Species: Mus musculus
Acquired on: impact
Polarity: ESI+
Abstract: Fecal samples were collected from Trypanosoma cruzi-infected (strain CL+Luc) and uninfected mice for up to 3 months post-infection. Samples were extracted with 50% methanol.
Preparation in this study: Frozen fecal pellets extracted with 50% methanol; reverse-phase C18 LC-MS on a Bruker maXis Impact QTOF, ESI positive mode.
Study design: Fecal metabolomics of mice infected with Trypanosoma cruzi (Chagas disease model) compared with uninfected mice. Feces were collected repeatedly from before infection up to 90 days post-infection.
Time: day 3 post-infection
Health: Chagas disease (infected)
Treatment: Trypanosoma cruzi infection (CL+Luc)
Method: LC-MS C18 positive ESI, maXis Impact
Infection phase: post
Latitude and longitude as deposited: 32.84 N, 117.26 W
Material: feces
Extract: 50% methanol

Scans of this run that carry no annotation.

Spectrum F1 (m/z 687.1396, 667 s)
117.0955  4.5, 380.2482  4.2, 389.2529  6.3, 409.2695  7.1
438.2901  7.0, 447.2949  8.1, 467.3102  7.3, 496.3322  5.8
505.3354  6.4, 525.3540  4.5, 563.3776  5.6, 621.4193  7.0
679.4617  7.9, 687.1401  100.0

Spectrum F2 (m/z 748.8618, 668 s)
117.0954  100.0, 157.1264  52.3, 175.1369  78.6, 389.2515  49.5
438.2918  50.9, 446.2869  73.6, 447.2943  74.4, 467.3109  49.8
475.3094  61.7, 504.3291  63.9, 505.3356  66.4, 533.3486  53.2
679.4603  54.5, 737.5043  59.9

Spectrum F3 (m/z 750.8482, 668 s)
117.0957  4.8, 389.2513  4.9, 409.2700  5.5, 438.2896  5.6
446.2887  6.4, 447.2959  6.3, 467.3105  4.8, 475.3092  6.1
505.3354  5.4, 563.3765  4.6, 621.4213  5.2, 679.4622  4.8
737.5048  5.3, 750.8483  100.0

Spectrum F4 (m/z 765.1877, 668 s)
117.0957  5.8, 175.1364  4.5, 410.2613  4.8, 438.2909  5.9
439.2819  5.1, 447.2937  4.8, 467.3080  4.2, 468.3030  4.8
497.3252  5.2, 505.3362  4.6, 526.3433  4.0, 555.3658  4.1
681.4435  4.1, 765.1898  100.0

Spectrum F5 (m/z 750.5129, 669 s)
117.0959  4.9, 175.1365  3.2, 409.2687  3.6, 417.2647  3.6
438.2877  3.9, 446.2855  4.9, 447.2924  4.9, 475.3068  4.7
504.3275  3.4, 563.3765  4.1, 621.4174  3.2, 679.4590  3.8
737.5014  3.3, 750.5115  100.0

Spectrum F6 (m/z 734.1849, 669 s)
117.0948  74.2, 175.1359  66.6, 438.2897  58.7, 447.2924  60.5
453.2955  75.1, 467.3097  50.2, 482.3151  75.2, 505.3361  49.8
511.3361  53.7, 621.4180  55.6, 679.4607  62.5, 686.8042  59.6
687.1361  100.0, 731.1644  70.8

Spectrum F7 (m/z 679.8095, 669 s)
117.0953  64.6, 175.1364  52.9, 233.1773  31.3, 380.2483  40.7
389.2522  70.7, 409.2691  54.1, 438.2899  52.0, 447.2926  100.0
467.3101  52.9, 496.3292  48.4, 505.3332  76.0, 525.3525  34.8
563.3759  72.4, 621.4186  63.5

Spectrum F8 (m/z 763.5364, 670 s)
117.0952  100.0, 175.1359  71.5, 233.1767  64.7, 389.2512  52.6
409.2692  64.9, 410.2560  62.3, 439.2811  66.9, 447.2951  65.2
468.8013  60.3, 497.3192  81.0, 505.3348  59.4, 563.3752  58.4
679.4587  61.8, 737.5005  69.7

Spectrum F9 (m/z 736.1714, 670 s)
117.0952  5.3, 395.2520  5.9, 419.2630  5.6, 424.2726  5.6
438.2888  5.7, 447.2918  5.9, 453.2946  7.8, 467.3096  7.3
482.3154  7.2, 511.3348  5.9, 621.4182  6.1, 679.4615  5.4
709.4710  6.1, 736.1713  100.0

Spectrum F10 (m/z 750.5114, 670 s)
117.0957  4.7, 409.2677  3.6, 417.2662  3.9, 438.2888  3.9
446.2876  4.1, 447.2932  4.4, 467.3101  3.6, 475.3069  4.9
504.3272  3.9, 505.3318  3.6, 563.3750  3.7, 679.4587  3.8
737.5006  3.6, 750.5117  100.0

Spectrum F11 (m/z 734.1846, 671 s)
117.0956  93.8, 175.1357  100.0, 389.2519  79.2, 424.2740  86.8
438.2887  74.8, 447.2925  89.7, 453.2933  97.3, 467.3084  87.6
482.3137  80.9, 505.3339  83.8, 621.4182  81.2, 679.4575  78.7
686.8046  84.7, 687.1382  78.0

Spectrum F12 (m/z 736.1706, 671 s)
117.0956  6.5, 380.2480  5.0, 389.2525  4.7, 409.2688  5.2
424.2739  5.9, 447.2934  5.3, 453.2931  6.3, 467.3081  6.1
511.3369  5.9, 540.3555  5.2, 563.3759  5.0, 621.4170  4.5
679.4597  4.9, 736.1713  100.0

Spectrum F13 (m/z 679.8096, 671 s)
117.0952  69.8, 175.1364  61.6, 233.1773  32.2, 380.2481  51.5
389.2508  67.9, 409.2683  56.1, 438.2895  62.3, 447.2928  100.0
467.3112  57.9, 496.3319  43.0, 505.3343  74.6, 525.3531  34.9
563.3770  64.6, 621.4165  68.2

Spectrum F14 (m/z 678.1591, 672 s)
117.0952  44.7, 175.1362  27.8, 389.2514  30.7, 409.2700  34.6
438.2887  38.9, 447.2921  48.7, 467.3098  37.5, 496.3322  30.7
505.3343  35.5, 563.3765  28.2, 674.6991  100.0, 674.9495  96.0
675.2014  61.8, 675.4530  26.9

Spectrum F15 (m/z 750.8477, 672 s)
99.0857  5.9, 117.0955  7.2, 409.2694  5.8, 417.2668  5.7
438.2898  6.0, 446.2883  6.9, 447.2931  5.5, 475.3079  5.7
504.3298  5.7, 505.3347  5.3, 621.4214  5.3, 679.4608  5.9
737.5023  5.6, 750.8482  100.0

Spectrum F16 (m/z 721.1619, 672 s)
117.0955  6.3, 175.1366  5.1, 409.2700  5.2, 431.2838  5.8
438.2909  5.1, 447.2971  6.9, 460.3010  5.4, 467.3109  4.9
496.3319  5.9, 679.4612  4.8, 701.4795  8.7, 701.8168  9.0
702.1523  6.4, 721.1631  100.0

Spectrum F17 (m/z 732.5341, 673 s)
117.0960  82.2, 175.1364  70.7, 395.2543  72.5, 419.2645  67.8
424.2745  81.9, 438.2889  80.7, 447.2934  93.7, 453.2954  100.0
477.3049  64.8, 482.3154  92.5, 511.3383  79.7, 621.4182  69.0
679.4637  68.0, 709.4722  70.2

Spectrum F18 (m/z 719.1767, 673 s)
117.0956  71.2, 175.1368  51.1, 431.2840  41.4, 433.2799  42.7
447.2936  42.1, 489.3231  49.3, 505.3359  41.9, 621.4213  52.0
665.4457  44.0, 701.4814  41.4, 716.1562  77.8, 716.4881  100.0
716.8256  90.1, 717.1565  44.4

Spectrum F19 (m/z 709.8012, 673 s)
686.8049  100.0, 687.1397  97.0, 687.4741  71.6, 687.8089  31.9
688.1430  14.6, 706.1499  49.3, 706.4860  90.5, 706.7396  5.5
706.8209  68.1, 707.1532  31.0, 707.4818  19.7, 707.7186  17.2
707.9716  10.9, 708.2195  5.2

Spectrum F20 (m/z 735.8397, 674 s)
389.2552  3.2, 395.2546  3.6, 409.2704  3.8, 424.2766  3.9
438.2919  3.8, 447.2961  3.5, 453.2964  4.5, 467.3111  3.2
482.3176  4.3, 496.3329  3.3, 511.3372  4.1, 679.4618  3.7
709.4736  3.3, 735.8397  100.0

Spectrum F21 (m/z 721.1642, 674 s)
117.0957  6.1, 175.1368  4.0, 389.2543  4.3, 409.2720  5.6
431.2845  6.2, 438.2909  4.0, 447.2956  4.2, 460.3030  5.0
467.3112  5.4, 518.3475  4.7, 607.4055  4.1, 621.4199  4.2
679.4627  4.4, 721.1647  100.0

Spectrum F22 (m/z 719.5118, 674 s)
117.0962  100.0, 175.1366  88.9, 389.2538  71.7, 431.2827  76.6
433.2805  71.1, 447.2958  77.3, 460.3048  86.4, 467.3126  81.6
489.3279  69.4, 491.3232  87.1, 505.3363  72.4, 621.4200  71.4
679.4619  74.8, 716.4908  86.9

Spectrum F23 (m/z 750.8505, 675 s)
117.0958  6.1, 389.2522  5.5, 409.2720  6.3, 417.2677  6.4
446.2877  6.3, 447.2952  7.5, 467.3117  7.3, 475.3094  6.5
496.3337  5.8, 504.3261  5.8, 505.3334  5.7, 563.3795  5.8
737.5049  5.4, 750.8493  100.0

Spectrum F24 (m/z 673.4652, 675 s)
87.0494  48.9, 99.0852  56.9, 117.0951  100.0, 175.1378  72.7
389.2543  58.7, 447.2946  67.8, 505.3348  84.2, 563.3791  94.0
621.4215  70.3, 669.9449  76.5, 670.4619  80.4, 670.7029  75.3
670.9463  57.2, 671.1986  51.1

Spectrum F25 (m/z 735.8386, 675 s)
117.0951  3.1, 395.2546  3.3, 409.2708  3.5, 424.2759  3.9
447.2942  4.1, 453.2959  3.5, 467.3109  3.5, 482.3182  3.9
496.3335  3.2, 505.3369  3.2, 511.3393  3.6, 621.4203  3.1
679.4614  3.6, 735.8391  100.0

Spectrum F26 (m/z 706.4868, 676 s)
380.2478  6.3, 389.2537  8.0, 409.2694  9.3, 438.2902  10.1
447.2946  8.8, 467.3138  7.7, 496.3301  6.9, 505.3357  7.7
679.4684  7.6, 686.8078  27.9, 687.1411  28.8, 687.4767  20.2
687.8058  8.3, 706.4875  100.0

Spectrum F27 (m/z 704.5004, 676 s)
117.0960  16.1, 389.2520  17.2, 409.2707  20.0, 438.2912  19.4
447.2939  18.2, 467.3126  21.5, 621.4176  19.0, 679.4615  23.2
686.8052  32.6, 687.1411  30.3, 701.4814  86.2, 701.8158  100.0
702.1508  69.9, 702.4834  27.6

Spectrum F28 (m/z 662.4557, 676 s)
117.0944  100.0, 417.2662  95.0, 468.3062  69.1, 475.3169  66.8
505.3235  71.6, 511.3347  68.8, 519.3337  69.6, 541.3597  83.3
548.3618  76.0, 659.4377  76.0, 659.6929  84.1, 659.9384  79.7
660.1904  66.6, 660.4404  69.6

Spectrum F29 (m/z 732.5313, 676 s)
117.0959  69.6, 175.1370  66.3, 389.2522  67.1, 409.2713  71.5
424.2749  95.0, 438.2908  89.6, 447.2950  72.6, 453.2939  76.7
467.3128  67.5, 482.3163  90.9, 511.3390  76.8, 679.4628  72.8
706.4877  100.0, 706.8215  76.9

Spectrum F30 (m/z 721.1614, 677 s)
117.0957  3.9, 402.2596  4.0, 409.2675  3.9, 431.2822  5.9
433.2772  4.0, 438.2911  5.2, 447.2946  4.0, 460.3023  4.8
467.3116  4.2, 489.3259  4.9, 496.3325  4.7, 518.3433  4.3
563.3759  3.9, 721.1616  100.0
